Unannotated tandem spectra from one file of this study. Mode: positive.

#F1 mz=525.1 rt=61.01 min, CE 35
448.1 [49]
450.7 [39]
452.0 [45]
468.6 [37]
507.4 [46]
508.3 [39]
509.1 [36]
512.6 [80]
513.5 [55]
515.9 [100]

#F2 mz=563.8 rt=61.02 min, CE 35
502.6 [23]
519.7 [26]
522.6 [26]
545.2 [39]
546.7 [42]
547.6 [30]
551.2 [98]
551.9 [52]
553.1 [100]
554.5 [84]

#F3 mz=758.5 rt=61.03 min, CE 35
288.2 [71]
289.2 [42]
475.4 [48]
485.3 [38]
573.6 [42]
629.9 [31]
664.7 [39]
673.3 [89]
740.7 [100]
749.4 [27]

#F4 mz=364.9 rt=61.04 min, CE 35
294.5 [43]
320.1 [53]
320.9 [100]
321.8 [41]
346.4 [48]
347.3 [59]
355.1 [79]
356.0 [56]
358.9 [61]
364.5 [63]

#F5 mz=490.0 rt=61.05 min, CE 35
288.3 [13]
369.8 [14]
378.7 [16]
401.4 [34]
414.3 [13]
419.4 [49]
428.2 [36]
428.9 [10]
478.0 [100]
480.4 [10]

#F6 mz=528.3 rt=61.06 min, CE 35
464.2 [44]
484.3 [95]
485.0 [80]
509.0 [41]
510.2 [77]
512.6 [65]
513.4 [43]
515.9 [78]
516.9 [63]
519.0 [100]

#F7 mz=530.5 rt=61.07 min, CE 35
485.6 [32]
486.3 [28]
487.1 [38]
512.3 [100]
513.4 [40]
514.5 [32]
515.7 [32]
518.3 [83]
520.5 [67]
521.5 [54]

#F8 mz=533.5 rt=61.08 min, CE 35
461.0 [31]
489.1 [34]
491.9 [39]
514.8 [30]
515.8 [67]
518.1 [100]
522.1 [52]
523.3 [43]
524.2 [66]
525.3 [43]

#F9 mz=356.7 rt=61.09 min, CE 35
285.0 [32]
286.0 [34]
312.1 [26]
313.8 [29]
338.2 [64]
339.0 [31]
341.0 [23]
346.6 [27]
347.8 [51]
356.6 [100]

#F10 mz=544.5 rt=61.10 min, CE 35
227.0 [30]
388.3 [27]
397.4 [31]
406.3 [43]
411.7 [37]
420.3 [100]
475.4 [54]
484.4 [42]
501.2 [54]
532.8 [61]

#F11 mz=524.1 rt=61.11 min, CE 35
414.5 [35]
447.5 [38]
451.7 [32]
455.8 [56]
463.5 [46]
465.4 [31]
505.6 [38]
507.6 [39]
512.0 [100]
514.2 [31]

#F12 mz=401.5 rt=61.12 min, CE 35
175.1 [35]
328.9 [52]
346.8 [47]
356.9 [31]
359.0 [31]
383.2 [48]
384.3 [50]
386.4 [31]
391.7 [47]
392.7 [100]

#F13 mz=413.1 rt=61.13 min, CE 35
323.0 [28]
368.8 [87]
386.8 [47]
394.2 [37]
395.3 [100]
402.9 [29]
404.1 [82]
406.8 [37]
408.3 [28]
412.9 [35]

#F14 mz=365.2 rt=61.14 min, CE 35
292.9 [46]
320.1 [56]
320.9 [93]
321.9 [91]
341.9 [48]
346.9 [100]
354.7 [54]
355.9 [70]
359.5 [51]
361.7 [42]

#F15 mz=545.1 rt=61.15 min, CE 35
388.5 [35]
406.3 [54]
406.9 [26]
411.9 [51]
420.2 [70]
420.9 [48]
475.4 [45]
484.5 [100]
501.7 [85]
533.1 [76]

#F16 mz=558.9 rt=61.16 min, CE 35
501.3 [41]
514.3 [42]
540.4 [68]
541.4 [91]
542.7 [66]
543.7 [44]
546.7 [97]
547.5 [73]
548.9 [100]
550.0 [93]

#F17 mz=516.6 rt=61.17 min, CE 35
288.2 [78]
452.0 [35]
472.7 [32]
473.8 [46]
498.3 [60]
499.3 [68]
500.7 [47]
501.7 [65]
506.7 [35]
507.5 [100]

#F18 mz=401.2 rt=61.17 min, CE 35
234.1 [83]
328.9 [74]
356.4 [63]
382.3 [63]
383.2 [89]
385.2 [67]
391.2 [67]
391.9 [100]
392.8 [70]
395.6 [89]

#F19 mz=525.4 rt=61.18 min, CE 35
448.3 [50]
449.1 [48]
456.3 [49]
468.6 [71]
507.0 [67]
508.0 [77]
513.0 [100]
513.8 [83]
515.7 [87]
516.4 [42]

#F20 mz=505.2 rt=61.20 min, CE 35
433.7 [18]
463.2 [100]
487.3 [49]
489.2 [19]
490.4 [36]
493.4 [24]
495.0 [24]
496.0 [38]
497.0 [31]
505.0 [18]

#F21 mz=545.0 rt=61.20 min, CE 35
388.5 [36]
397.5 [33]
406.5 [67]
411.9 [64]
420.4 [100]
475.4 [46]
484.6 [97]
501.6 [57]
532.7 [29]
533.6 [47]

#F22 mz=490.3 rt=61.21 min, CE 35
288.3 [19]
349.2 [15]
401.4 [40]
414.5 [17]
419.2 [64]
419.8 [20]
428.4 [43]
472.3 [14]
478.0 [100]
481.1 [28]

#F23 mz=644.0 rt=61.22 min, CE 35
571.6 [38]
574.2 [36]
600.9 [41]
625.6 [61]
626.4 [100]
627.7 [90]
628.5 [32]
629.3 [40]
634.2 [69]
642.3 [44]

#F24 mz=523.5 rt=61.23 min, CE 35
448.9 [40]
479.7 [53]
505.3 [68]
506.2 [44]
506.9 [49]
507.9 [45]
510.6 [48]
511.7 [89]
513.9 [100]
515.0 [39]

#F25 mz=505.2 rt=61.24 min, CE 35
379.2 [19]
436.0 [14]
463.2 [100]
464.2 [14]
486.5 [39]
487.2 [34]
489.9 [28]
493.1 [30]
495.8 [35]
496.6 [26]

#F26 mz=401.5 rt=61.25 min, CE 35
328.6 [96]
383.3 [98]
385.2 [48]
386.0 [56]
389.7 [92]
390.8 [48]
391.9 [99]
392.7 [84]
393.4 [100]
395.8 [49]

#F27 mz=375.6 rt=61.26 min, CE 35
246.9 [43]
331.2 [100]
331.9 [83]
348.6 [58]
351.8 [50]
356.9 [70]
358.2 [49]
364.7 [55]
366.1 [55]
375.8 [44]

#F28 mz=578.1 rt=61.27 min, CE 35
533.9 [56]
559.5 [93]
560.4 [87]
561.3 [63]
562.4 [100]
564.3 [57]
565.4 [67]
566.3 [79]
568.3 [77]
569.0 [85]

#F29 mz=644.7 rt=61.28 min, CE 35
574.7 [41]
602.4 [100]
626.4 [52]
627.1 [35]
628.1 [47]
632.8 [38]
633.5 [53]
634.4 [34]
635.4 [51]
636.1 [43]

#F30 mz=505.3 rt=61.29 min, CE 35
376.8 [19]
414.9 [22]
461.0 [24]
461.7 [38]
463.1 [100]
487.1 [52]
488.1 [24]
491.7 [40]
495.5 [74]
496.7 [21]

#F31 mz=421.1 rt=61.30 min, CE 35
331.0 [65]
331.9 [100]
347.4 [28]
348.4 [38]
349.4 [36]
377.2 [28]
402.6 [59]
403.4 [61]
409.1 [44]
411.6 [57]

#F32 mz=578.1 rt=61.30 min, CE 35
534.4 [60]
559.6 [78]
560.5 [62]
561.6 [49]
562.5 [60]
563.4 [45]
564.3 [48]
565.7 [62]
566.6 [67]
568.6 [100]

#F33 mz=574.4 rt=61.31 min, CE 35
501.7 [24]
513.4 [25]
533.2 [28]
556.1 [85]
557.4 [35]
559.1 [41]
560.0 [29]
561.6 [54]
562.5 [60]
565.1 [100]

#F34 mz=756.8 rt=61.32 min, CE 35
270.2 [2]
271.4 [5]
288.2 [100]
354.2 [2]
386.3 [3]
451.3 [3]
469.1 [5]
499.4 [2]
738.6 [9]
744.6 [2]

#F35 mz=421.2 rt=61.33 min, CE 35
330.9 [19]
331.8 [51]
348.8 [11]
349.4 [19]
362.8 [13]
402.4 [12]
403.3 [100]
412.1 [13]
416.8 [12]
420.9 [14]

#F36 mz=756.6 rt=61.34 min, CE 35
270.4 [2]
271.2 [4]
288.2 [100]
386.1 [3]
403.3 [2]
451.5 [3]
469.3 [5]
499.3 [2]
738.5 [10]
744.1 [2]

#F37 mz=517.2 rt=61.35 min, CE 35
288.2 [70]
458.1 [26]
474.7 [28]
498.4 [44]
499.4 [54]
500.5 [39]
501.6 [39]
505.0 [38]
506.1 [34]
508.1 [100]

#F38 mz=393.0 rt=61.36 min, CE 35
302.8 [27]
320.8 [19]
335.1 [14]
348.8 [22]
349.8 [13]
352.6 [12]
375.0 [28]
380.5 [18]
383.2 [13]
384.1 [100]

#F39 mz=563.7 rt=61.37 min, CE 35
502.1 [15]
519.1 [18]
520.0 [15]
545.4 [35]
546.7 [23]
548.5 [18]
551.3 [64]
552.2 [24]
553.2 [37]
554.3 [100]

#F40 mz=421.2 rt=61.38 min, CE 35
330.9 [21]
331.8 [70]
348.9 [18]
349.8 [17]
376.9 [17]
379.5 [13]
403.4 [100]
404.3 [22]
411.8 [16]
412.7 [20]

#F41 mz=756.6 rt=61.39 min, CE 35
253.1 [2]
271.2 [5]
288.2 [100]
354.1 [2]
386.3 [3]
451.4 [3]
469.2 [5]
499.5 [2]
738.0 [2]
738.8 [9]

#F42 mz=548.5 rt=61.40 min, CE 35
457.8 [41]
475.3 [48]
504.0 [41]
504.8 [50]
528.1 [39]
530.3 [67]
536.0 [100]
538.0 [54]
539.0 [78]
539.8 [37]

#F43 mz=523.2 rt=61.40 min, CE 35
449.0 [58]
478.3 [40]
496.8 [44]
504.7 [100]
505.4 [80]
506.2 [61]
511.6 [53]
513.5 [77]
514.3 [91]
522.9 [42]

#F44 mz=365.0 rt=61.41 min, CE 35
276.8 [37]
320.9 [100]
321.9 [40]
338.9 [35]
346.3 [39]
347.2 [57]
352.9 [43]
355.9 [45]
362.0 [45]
364.6 [71]

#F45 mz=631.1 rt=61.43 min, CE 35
574.2 [33]
610.8 [35]
612.6 [65]
613.4 [100]
615.6 [48]
616.6 [45]
618.7 [53]
619.5 [41]
621.2 [53]
622.0 [42]

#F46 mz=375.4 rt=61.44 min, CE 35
330.8 [100]
331.9 [75]
348.0 [46]
351.8 [34]
357.0 [100]
358.0 [57]
363.7 [52]
364.8 [47]
365.8 [54]
366.7 [39]

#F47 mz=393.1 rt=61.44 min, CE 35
302.8 [27]
320.5 [23]
321.7 [23]
348.9 [17]
349.8 [16]
364.9 [13]
366.8 [18]
382.9 [20]
384.0 [100]
393.0 [23]

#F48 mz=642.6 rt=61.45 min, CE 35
371.3 [56]
399.1 [60]
569.2 [62]
585.8 [60]
622.9 [65]
624.0 [87]
627.3 [52]
630.1 [100]
633.0 [64]
642.3 [56]

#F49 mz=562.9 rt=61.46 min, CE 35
519.5 [19]
544.5 [36]
545.4 [25]
546.5 [21]
547.7 [37]
550.0 [25]
550.6 [29]
552.4 [41]
553.4 [59]
554.1 [100]

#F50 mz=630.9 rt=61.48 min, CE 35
554.9 [80]
575.5 [72]
586.1 [66]
612.3 [93]
613.3 [92]
615.9 [73]
617.1 [56]
619.2 [100]
621.4 [99]
622.2 [56]

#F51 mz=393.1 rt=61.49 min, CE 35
302.9 [26]
305.7 [32]
320.8 [21]
321.8 [31]
350.0 [29]
374.8 [18]
380.9 [31]
383.2 [25]
384.1 [100]
392.8 [22]

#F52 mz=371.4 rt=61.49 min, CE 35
315.1 [65]
327.8 [66]
346.0 [57]
347.8 [98]
353.0 [100]
354.4 [65]
356.4 [57]
362.0 [83]
362.9 [61]
365.9 [86]

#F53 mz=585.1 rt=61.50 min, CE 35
495.0 [29]
510.8 [36]
541.6 [20]
567.3 [39]
568.7 [22]
570.3 [100]
573.0 [21]
573.7 [23]
575.6 [45]
576.4 [21]

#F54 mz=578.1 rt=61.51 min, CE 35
517.9 [28]
533.6 [29]
559.4 [72]
560.1 [93]
561.4 [59]
562.4 [59]
565.9 [100]
567.2 [39]
568.3 [64]
568.9 [62]

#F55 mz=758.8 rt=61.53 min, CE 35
288.2 [100]
289.3 [76]
290.2 [29]
467.2 [14]
475.4 [17]
485.2 [15]
573.3 [16]
673.4 [34]
740.5 [26]
741.2 [14]

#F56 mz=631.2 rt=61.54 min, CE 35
473.3 [67]
552.4 [54]
556.8 [47]
572.6 [54]
610.8 [54]
612.4 [62]
613.2 [51]
618.9 [62]
621.8 [100]
622.6 [62]

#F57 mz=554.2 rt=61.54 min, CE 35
413.5 [22]
489.8 [18]
513.9 [13]
535.1 [19]
536.2 [32]
539.1 [23]
540.6 [18]
541.7 [34]
543.2 [23]
544.9 [100]

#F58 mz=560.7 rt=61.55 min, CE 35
500.2 [31]
517.9 [40]
542.0 [60]
543.0 [85]
544.4 [54]
548.2 [58]
548.9 [100]
551.3 [90]
552.2 [49]
560.7 [28]

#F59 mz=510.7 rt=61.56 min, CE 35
317.2 [15]
395.5 [21]
453.0 [34]
466.2 [19]
467.1 [15]
492.1 [24]
493.0 [31]
494.5 [14]
501.1 [62]
502.0 [100]

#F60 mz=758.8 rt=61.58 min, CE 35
288.2 [100]
289.1 [91]
290.2 [43]
467.3 [13]
475.4 [14]
485.4 [14]
573.3 [18]
673.4 [36]
740.6 [41]
749.4 [15]

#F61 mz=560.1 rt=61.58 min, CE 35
482.9 [19]
501.8 [35]
515.5 [23]
541.5 [45]
542.4 [50]
544.4 [30]
547.0 [22]
548.4 [100]
549.6 [43]
550.9 [56]

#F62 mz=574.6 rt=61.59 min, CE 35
554.2 [15]
556.4 [15]
558.5 [33]
560.2 [33]
561.2 [23]
562.5 [52]
563.2 [34]
564.6 [23]
565.3 [100]
565.9 [38]

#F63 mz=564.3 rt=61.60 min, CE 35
519.8 [19]
521.0 [40]
543.9 [25]
545.0 [30]
546.2 [44]
547.0 [18]
549.0 [47]
551.7 [29]
552.3 [67]
554.7 [100]

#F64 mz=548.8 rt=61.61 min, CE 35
475.4 [50]
484.3 [30]
503.7 [25]
530.4 [52]
531.1 [76]
532.8 [44]
533.9 [23]
536.5 [100]
538.5 [27]
539.6 [83]

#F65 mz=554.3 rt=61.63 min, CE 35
413.1 [14]
480.1 [14]
509.9 [16]
534.3 [14]
535.5 [23]
536.5 [50]
538.6 [23]
542.5 [18]
544.7 [100]
545.5 [32]

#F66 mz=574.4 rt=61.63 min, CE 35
554.0 [15]
555.5 [14]
558.3 [27]
559.4 [12]
560.3 [22]
561.1 [18]
562.5 [85]
563.5 [13]
564.8 [45]
565.5 [100]

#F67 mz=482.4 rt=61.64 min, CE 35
378.0 [42]
391.8 [100]
409.2 [35]
422.8 [60]
425.3 [28]
438.3 [24]
464.3 [55]
465.3 [37]
466.8 [59]
473.6 [46]

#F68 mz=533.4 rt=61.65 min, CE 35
491.7 [33]
515.2 [100]
516.2 [63]
517.7 [64]
519.6 [30]
520.6 [45]
521.5 [56]
522.5 [31]
523.7 [69]
524.5 [39]

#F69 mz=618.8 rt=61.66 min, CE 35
599.7 [38]
600.8 [70]
601.6 [53]
602.5 [27]
603.2 [29]
604.1 [43]
606.3 [39]
607.2 [100]
609.2 [50]
610.1 [25]

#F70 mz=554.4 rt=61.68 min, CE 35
413.5 [14]
484.6 [11]
490.0 [12]
510.2 [32]
511.9 [12]
536.5 [24]
539.5 [19]
541.4 [22]
542.3 [11]
545.0 [100]

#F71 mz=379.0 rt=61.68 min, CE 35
291.0 [54]
291.8 [100]
307.9 [82]
333.9 [80]
334.8 [96]
335.8 [73]
350.8 [58]
352.8 [58]
361.2 [99]
369.3 [67]

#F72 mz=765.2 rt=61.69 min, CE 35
689.1 [30]
697.6 [23]
698.7 [27]
702.9 [24]
746.6 [49]
747.5 [59]
748.9 [22]
749.9 [78]
753.3 [100]
755.5 [33]

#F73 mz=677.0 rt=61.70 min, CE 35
592.2 [48]
633.4 [40]
658.6 [59]
659.6 [100]
661.8 [52]
663.8 [80]
665.4 [76]
666.3 [74]
667.7 [62]
668.4 [60]

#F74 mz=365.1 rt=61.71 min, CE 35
321.0 [100]
321.8 [65]
336.8 [35]
338.2 [35]
339.9 [32]
347.2 [71]
350.2 [30]
354.9 [41]
356.0 [76]
359.4 [39]

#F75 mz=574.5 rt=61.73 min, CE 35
533.2 [16]
556.4 [19]
558.5 [57]
560.2 [62]
561.3 [45]
562.5 [49]
563.2 [95]
564.3 [17]
565.2 [100]
566.0 [85]

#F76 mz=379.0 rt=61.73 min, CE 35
291.9 [82]
307.0 [57]
307.8 [90]
333.9 [50]
334.9 [75]
335.9 [79]
360.8 [51]
369.0 [46]
370.1 [48]
378.6 [100]

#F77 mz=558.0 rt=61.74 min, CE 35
263.0 [40]
500.2 [40]
513.8 [62]
514.5 [56]
539.5 [58]
540.4 [37]
542.2 [35]
542.9 [60]
546.2 [40]
548.5 [100]

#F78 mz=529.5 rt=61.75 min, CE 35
484.8 [48]
485.8 [36]
502.5 [34]
511.1 [47]
514.0 [35]
516.9 [54]
518.0 [75]
519.2 [47]
520.2 [100]
521.0 [32]

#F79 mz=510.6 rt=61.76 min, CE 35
436.9 [30]
438.8 [22]
451.1 [22]
466.6 [26]
492.1 [43]
493.2 [51]
494.6 [68]
498.8 [39]
500.7 [95]
501.7 [100]

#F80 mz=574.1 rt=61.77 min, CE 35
511.7 [6]
515.9 [11]
529.8 [12]
554.4 [9]
556.2 [9]
558.5 [42]
560.4 [22]
561.2 [42]
562.8 [88]
565.3 [100]

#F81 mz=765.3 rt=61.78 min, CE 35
693.3 [33]
697.3 [20]
698.9 [38]
720.3 [32]
721.7 [65]
747.3 [75]
749.6 [50]
750.6 [58]
753.1 [100]
753.8 [82]

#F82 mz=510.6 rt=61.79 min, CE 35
436.9 [22]
466.6 [38]
492.3 [48]
493.3 [34]
494.7 [67]
498.0 [37]
498.8 [46]
500.7 [99]
501.7 [100]
502.5 [30]

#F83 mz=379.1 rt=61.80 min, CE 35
292.0 [72]
307.8 [100]
334.0 [28]
334.8 [44]
335.8 [54]
350.8 [30]
352.9 [31]
361.2 [39]
367.4 [43]
369.8 [45]

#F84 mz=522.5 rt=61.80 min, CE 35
462.7 [35]
496.6 [41]
504.1 [68]
505.2 [86]
506.0 [50]
507.5 [35]
509.9 [47]
512.0 [39]
513.2 [100]
515.0 [35]

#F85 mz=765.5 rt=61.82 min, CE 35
693.6 [19]
699.1 [19]
721.1 [17]
722.0 [14]
744.6 [9]
747.6 [28]
749.9 [28]
750.6 [100]
753.4 [66]
754.1 [23]

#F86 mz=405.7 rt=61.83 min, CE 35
227.1 [17]
347.4 [52]
360.9 [42]
361.8 [68]
379.7 [24]
387.4 [47]
394.3 [35]
396.2 [100]
396.8 [74]
405.9 [33]

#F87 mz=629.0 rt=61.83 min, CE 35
563.2 [18]
585.1 [22]
608.8 [67]
609.8 [20]
611.5 [23]
612.7 [79]
613.6 [22]
616.8 [75]
617.8 [37]
618.8 [100]

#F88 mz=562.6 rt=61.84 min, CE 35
543.5 [51]
544.3 [44]
545.3 [23]
546.4 [20]
547.4 [100]
550.0 [34]
551.3 [40]
552.7 [41]
553.5 [48]
554.1 [49]

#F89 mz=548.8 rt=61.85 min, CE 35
439.1 [32]
475.5 [39]
504.1 [36]
505.6 [43]
530.5 [96]
531.5 [49]
532.9 [31]
536.4 [65]
538.6 [31]
539.6 [100]

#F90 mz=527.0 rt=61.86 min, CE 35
454.7 [46]
468.7 [35]
482.5 [39]
483.2 [52]
508.4 [88]
509.3 [46]
510.8 [56]
514.7 [72]
517.1 [100]
518.0 [79]

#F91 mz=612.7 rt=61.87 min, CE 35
356.8 [65]
568.9 [53]
594.2 [64]
594.9 [69]
597.3 [100]
601.2 [55]
602.6 [77]
603.3 [89]
604.0 [82]
612.7 [52]

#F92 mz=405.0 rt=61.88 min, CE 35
289.3 [13]
360.9 [21]
361.8 [13]
366.2 [11]
379.7 [15]
387.0 [22]
388.1 [13]
396.2 [100]
397.1 [13]
404.8 [13]

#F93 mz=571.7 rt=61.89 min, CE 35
497.7 [28]
551.5 [27]
553.2 [49]
554.2 [39]
555.3 [40]
556.5 [26]
557.7 [49]
559.6 [100]
561.2 [49]
562.3 [83]

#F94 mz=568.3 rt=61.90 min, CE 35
523.5 [16]
549.7 [18]
550.4 [32]
551.6 [18]
553.0 [100]
555.6 [29]
556.5 [15]
557.7 [36]
558.7 [20]
559.4 [27]

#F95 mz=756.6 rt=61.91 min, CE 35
270.2 [2]
271.1 [5]
288.2 [100]
354.2 [2]
386.2 [3]
403.2 [2]
451.3 [3]
469.1 [6]
499.4 [1]
738.6 [8]

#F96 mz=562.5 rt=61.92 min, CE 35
503.0 [30]
544.4 [65]
545.2 [26]
546.5 [36]
547.4 [78]
550.3 [66]
551.9 [33]
552.6 [33]
553.2 [100]
553.9 [76]

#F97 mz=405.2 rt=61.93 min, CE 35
337.0 [11]
361.0 [21]
361.8 [20]
366.5 [13]
379.0 [11]
387.2 [21]
388.3 [13]
396.2 [100]
396.9 [35]
404.8 [20]

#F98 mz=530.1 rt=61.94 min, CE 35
485.2 [52]
511.4 [53]
512.4 [87]
513.3 [56]
515.0 [43]
518.1 [63]
519.0 [48]
519.8 [44]
520.6 [100]
529.8 [44]

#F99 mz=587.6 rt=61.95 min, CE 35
568.3 [25]
569.8 [17]
571.1 [15]
572.6 [20]
574.2 [24]
575.2 [60]
575.9 [43]
576.8 [25]
577.9 [20]
578.8 [100]

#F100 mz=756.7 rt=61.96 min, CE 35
253.2 [2]
271.2 [5]
288.1 [100]
354.2 [2]
386.3 [4]
403.3 [2]
451.3 [3]
469.1 [6]
499.4 [2]
738.6 [8]

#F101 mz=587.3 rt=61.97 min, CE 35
566.9 [8]
567.7 [34]
569.5 [9]
571.1 [31]
572.3 [15]
573.8 [17]
574.6 [12]
575.4 [56]
576.6 [11]
578.4 [100]

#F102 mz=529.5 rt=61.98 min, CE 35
468.1 [42]
485.1 [65]
502.7 [45]
511.3 [70]
512.3 [96]
513.4 [54]
517.3 [67]
518.6 [92]
519.7 [77]
520.5 [100]

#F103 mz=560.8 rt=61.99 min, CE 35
451.3 [34]
518.3 [31]
542.3 [76]
543.4 [85]
544.7 [41]
545.6 [54]
548.4 [100]
549.4 [41]
550.7 [43]
551.7 [93]

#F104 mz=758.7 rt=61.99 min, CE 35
271.3 [7]
272.1 [6]
288.1 [100]
289.2 [91]
290.3 [32]
471.3 [8]
475.5 [5]
672.9 [9]
740.6 [21]
749.0 [6]

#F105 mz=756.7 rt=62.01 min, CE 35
270.1 [2]
271.3 [5]
288.1 [100]
354.2 [3]
386.4 [4]
451.4 [3]
469.1 [6]
475.4 [2]
499.4 [2]
738.6 [8]

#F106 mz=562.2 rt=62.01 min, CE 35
494.6 [39]
519.6 [39]
543.2 [40]
544.3 [57]
545.3 [33]
546.5 [57]
548.0 [29]
549.9 [100]
552.4 [32]
553.1 [56]

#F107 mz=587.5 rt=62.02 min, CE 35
567.9 [26]
570.0 [12]
571.1 [28]
572.0 [34]
572.7 [20]
574.1 [30]
575.0 [13]
575.7 [58]
578.5 [100]
579.7 [12]

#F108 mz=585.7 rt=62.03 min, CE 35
541.1 [6]
542.4 [8]
559.5 [6]
567.4 [9]
568.3 [8]
570.4 [100]
573.4 [18]
574.3 [11]
576.3 [14]
577.1 [9]

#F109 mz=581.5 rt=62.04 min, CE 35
422.3 [37]
560.9 [37]
561.7 [60]
562.5 [46]
563.5 [29]
565.9 [23]
566.7 [100]
569.2 [91]
569.9 [46]
570.9 [24]

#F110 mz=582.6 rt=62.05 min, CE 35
345.4 [49]
388.0 [46]
437.4 [61]
494.0 [41]
562.2 [55]
563.3 [63]
567.5 [75]
570.0 [45]
570.8 [100]
573.2 [73]

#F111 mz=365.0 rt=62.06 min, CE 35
307.4 [30]
320.0 [43]
320.9 [83]
321.9 [50]
338.2 [42]
347.1 [100]
355.3 [32]
355.9 [40]
359.8 [35]
364.9 [45]

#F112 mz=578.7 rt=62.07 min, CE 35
520.3 [30]
534.6 [22]
560.3 [100]
561.3 [53]
562.4 [35]
565.0 [21]
566.7 [47]
567.4 [22]
568.2 [40]
569.3 [61]

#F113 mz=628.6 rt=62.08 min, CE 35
584.0 [30]
586.5 [36]
610.6 [42]
612.7 [100]
613.5 [46]
616.2 [34]
617.0 [46]
618.5 [84]
619.4 [54]
620.3 [34]

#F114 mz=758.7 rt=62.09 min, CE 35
288.2 [100]
289.2 [80]
290.2 [37]
355.1 [6]
471.2 [5]
475.4 [5]
673.0 [5]
684.6 [4]
740.5 [20]
741.7 [6]

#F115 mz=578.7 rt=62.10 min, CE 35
536.8 [56]
560.5 [99]
561.6 [66]
563.4 [63]
564.9 [57]
566.4 [100]
567.5 [37]
568.6 [71]
569.5 [82]
570.5 [46]

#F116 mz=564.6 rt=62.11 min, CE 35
288.2 [18]
409.3 [53]
410.1 [100]
436.6 [33]
452.1 [30]
457.2 [25]
458.0 [27]
549.1 [20]
552.5 [67]
554.8 [15]

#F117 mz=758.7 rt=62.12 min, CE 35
271.3 [3]
288.1 [100]
289.2 [73]
290.2 [37]
387.4 [4]
452.4 [3]
470.3 [6]
471.2 [4]
673.1 [4]
740.5 [19]

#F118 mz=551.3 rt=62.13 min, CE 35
494.6 [37]
506.6 [97]
508.3 [35]
533.4 [79]
534.2 [39]
537.3 [35]
539.2 [100]
541.3 [70]
542.2 [79]
543.2 [79]
